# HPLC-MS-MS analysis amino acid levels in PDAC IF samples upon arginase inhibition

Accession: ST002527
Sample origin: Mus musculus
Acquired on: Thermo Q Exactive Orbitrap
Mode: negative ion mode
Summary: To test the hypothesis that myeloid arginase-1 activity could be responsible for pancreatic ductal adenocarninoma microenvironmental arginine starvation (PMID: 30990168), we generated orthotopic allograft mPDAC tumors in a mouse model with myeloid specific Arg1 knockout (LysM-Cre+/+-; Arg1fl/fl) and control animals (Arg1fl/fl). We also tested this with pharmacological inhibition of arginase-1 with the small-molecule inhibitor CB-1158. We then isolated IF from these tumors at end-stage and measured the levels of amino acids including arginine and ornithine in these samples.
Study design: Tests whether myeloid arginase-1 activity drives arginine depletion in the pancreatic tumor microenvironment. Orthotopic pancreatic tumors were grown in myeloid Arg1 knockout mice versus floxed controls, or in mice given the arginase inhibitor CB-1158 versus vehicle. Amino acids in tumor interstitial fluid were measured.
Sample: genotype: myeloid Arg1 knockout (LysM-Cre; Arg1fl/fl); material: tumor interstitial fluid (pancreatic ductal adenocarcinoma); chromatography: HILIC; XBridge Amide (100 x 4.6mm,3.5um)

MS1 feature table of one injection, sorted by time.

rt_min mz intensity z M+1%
3.96 173.987 7.6e4 - -
3.96 393.300 7.0e4 - -
3.96 455.013 6.6e4 - -
3.96 281.116 6.6e4 - -
3.96 395.200 4.1e4 - -
3.96 154.058 4.0e4 - -
3.98 447.135 6.5e5 1 25
3.98 335.223 5.9e5 1 24
3.98 123.045 5.7e5 - -
3.98 116.907 5.0e5 - -
3.98 361.239 3.2e5 1 23
3.98 315.173 1.8e5 - -
3.98 120.901 1.6e5 - -
3.98 379.249 1.6e5 - -
3.98 377.175 9.7e4 - -
3.98 313.181 6.5e4 - -
3.98 261.186 6.4e4 - -
3.98 253.051 6.0e4 - -
3.98 174.056 5.4e4 - -
3.98 435.349 4.2e4 - -
4.01 171.139 7.9e5 - -
4.01 277.158 7.0e5 1 14
4.01 265.181 5.7e5 1 17
4.01 160.897 4.6e5 - -
4.01 162.894 4.4e5 - -
4.01 146.908 3.7e5 - -
4.01 155.874 3.1e5 - -
4.01 483.370 2.9e5 - -
4.01 257.176 2.7e5 - -
4.01 339.158 2.6e5 - -
4.01 323.184 1.8e5 - -
4.01 337.169 1.5e5 - -
4.01 449.152 8.8e4 - -
4.01 341.174 8.4e4 - -
4.01 217.018 7.9e4 - -
4.01 185.082 7.7e4 - -
4.01 377.233 6.9e4 - -
4.01 197.093 6.3e4 - -
4.01 60.297 6.0e4 - -
4.01 174.099 5.6e4 - -
4.01 338.241 4.7e4 - -
4.01 354.214 3.8e4 - -
4.03 293.176 4.4e5 1 19
4.03 481.354 4.2e5 1 24
4.03 479.338 3.2e5 - -
4.03 114.936 2.0e5 - -
4.03 183.139 1.5e5 - -
4.03 149.134 1.5e5 - -
4.03 157.872 1.4e5 - -
4.03 450.359 1.4e5 - -
4.03 335.154 1.1e5 - -
4.03 269.139 1.1e5 - -
4.03 102.056 7.8e4 - -
4.03 468.932 5.8e4 - -
4.03 118.041 5.5e4 - -
4.03 154.051 4.7e4 - -
4.05 275.142 9.3e5 1 19
4.05 311.223 8.9e5 1 19
4.05 163.113 4.1e5 - -
4.05 193.123 3.7e5 - -
4.05 337.143 3.4e5 - -
4.05 360.715 3.1e5 - -
4.05 279.124 3.0e5 - -
4.05 321.169 2.9e5 - -
4.05 429.301 1.5e5 - -
4.05 181.051 1.4e5 - -
4.05 375.218 1.3e5 - -
4.05 195.066 1.2e5 - -
4.05 224.804 1.2e5 - -
4.05 284.224 9.1e4 - -
4.05 195.030 7.8e4 - -
4.05 381.242 4.7e4 - -
4.08 123.902 7.7e5 - -
4.08 136.892 5.9e5 - -
4.08 157.087 4.0e5 - -
4.08 227.165 3.6e5 - -
4.08 125.900 2.6e5 - -
4.08 135.895 2.3e5 - -
4.08 229.181 2.3e5 - -
4.08 255.088 2.1e5 - -
4.08 315.197 1.7e5 - -
4.08 209.118 1.3e5 - -
4.08 377.201 1.2e5 - -
4.08 263.166 1.2e5 - -
4.08 347.200 1.0e5 - -
4.08 158.912 8.7e4 - -
4.08 116.934 8.2e4 - -
4.08 277.183 8.1e4 - -
4.08 60.020 6.5e4 - -
4.08 459.133 6.0e4 - -
4.08 371.200 5.9e4 - -
4.08 185.028 5.7e4 - -
4.08 229.144 5.6e4 - -
4.08 113.024 4.7e4 - -
4.08 115.059 4.3e4 - -
4.10 313.239 3.7e5 1 20
4.10 483.177 3.3e5 1 25
4.10 241.072 2.9e5 - -
4.10 155.108 2.8e5 - -
4.10 467.203 2.0e5 - -
4.10 244.138 1.9e5 - -
4.10 236.078 1.7e5 - -
4.10 288.182 1.5e5 - -
4.10 309.208 1.4e5 - -
4.10 497.167 1.4e5 - -
4.10 249.078 1.2e5 - -
4.10 481.188 1.2e5 - -
4.10 96.302 1.1e5 - -
4.10 313.143 1.0e5 - -
4.10 235.134 8.6e4 - -
4.10 147.118 7.2e4 - -
4.10 297.169 7.0e4 - -
4.10 311.152 5.6e4 - -
4.10 307.192 4.8e4 - -
4.12 185.118 8.7e5 - -
4.12 465.167 7.3e5 1 19
4.12 436.284 6.1e5 1 23
4.12 211.134 5.0e5 - -
4.12 253.145 4.4e5 - -
4.12 297.135 4.3e5 1 13
4.12 357.156 3.6e5 1 19
4.12 464.315 3.3e5 1 37
4.12 333.208 2.7e5 - -
4.12 143.108 2.6e5 - -
4.12 171.012 2.6e5 - -
4.12 167.108 2.5e5 - -
4.12 383.244 2.2e5 - -
4.12 251.142 1.9e5 - -
4.12 249.126 1.9e5 - -
4.12 480.310 1.8e5 - -
4.12 120.070 1.8e5 - -
4.12 201.150 1.6e5 - -
4.12 353.234 1.4e5 - -
4.12 359.191 1.4e5 - -
4.12 283.191 1.3e5 - -
4.12 462.299 1.3e5 - -
4.12 285.207 1.2e5 - -
4.12 252.160 1.1e5 - -
4.12 199.134 1.0e5 - -
4.12 173.118 9.6e4 - -
4.12 458.348 9.4e4 - -
4.12 199.007 9.4e4 - -
4.12 476.278 9.1e4 - -
4.12 389.182 8.0e4 - -
4.12 281.176 7.6e4 - -
4.12 163.061 7.4e4 - -
4.12 391.286 7.4e4 - -
4.12 228.160 7.3e4 - -
4.12 233.119 7.1e4 - -
4.12 295.154 6.8e4 - -
4.12 463.344 6.6e4 - -
4.12 171.066 6.0e4 - -
4.12 267.160 5.6e4 - -
4.12 349.201 5.5e4 - -
4.12 167.020 5.1e4 - -
4.15 163.077 2.8e5 - -
4.15 389.192 2.4e5 - -
4.15 183.103 1.3e5 - -
4.15 127.897 1.0e5 - -
4.15 498.290 8.8e4 - -
4.15 329.234 8.6e4 - -
4.15 369.229 8.2e4 - -
4.15 156.998 7.6e4 - -
4.15 145.051 7.5e4 - -
4.15 163.040 6.2e4 - -
4.15 264.137 6.0e4 - -
4.15 387.167 5.9e4 - -
4.17 333.111 6.4e5 1 18
4.17 234.976 1.3e5 - -
4.17 220.996 1.2e5 - -
4.17 159.066 7.5e4 - -
4.19 201.026 6.0e5 1 11
4.19 179.038 5.7e5 - -
4.19 226.997 1.1e5 - -
4.19 175.001 1.1e5 - -
4.19 157.051 7.5e4 - -
4.19 253.018 6.3e4 - -
4.19 267.090 6.3e4 - -
4.19 132.954 5.6e4 - -
4.19 309.074 5.4e4 - -
4.22 119.017 6.4e5 - -
4.22 173.004 3.1e5 - -
4.22 172.958 1.4e5 - -
4.22 130.957 1.3e5 - -
4.22 141.011 8.4e4 - -
4.22 194.956 7.5e4 - -
4.22 250.982 7.4e4 - -
4.22 154.058 6.4e4 - -
4.22 131.071 5.8e4 - -
4.22 89.038 5.3e4 - -
4.22 239.092 3.7e4 - -
4.24 208.935 2.3e5 - -
4.24 210.932 1.1e5 - -
4.24 241.012 5.6e4 - -
4.24 150.056 3.8e4 - -
4.26 82.954 4.6e5 - -
4.26 192.959 2.4e5 - -
4.26 314.980 1.9e5 - -
4.26 138.094 1.0e5 - -
4.26 417.299 1.0e5 - -
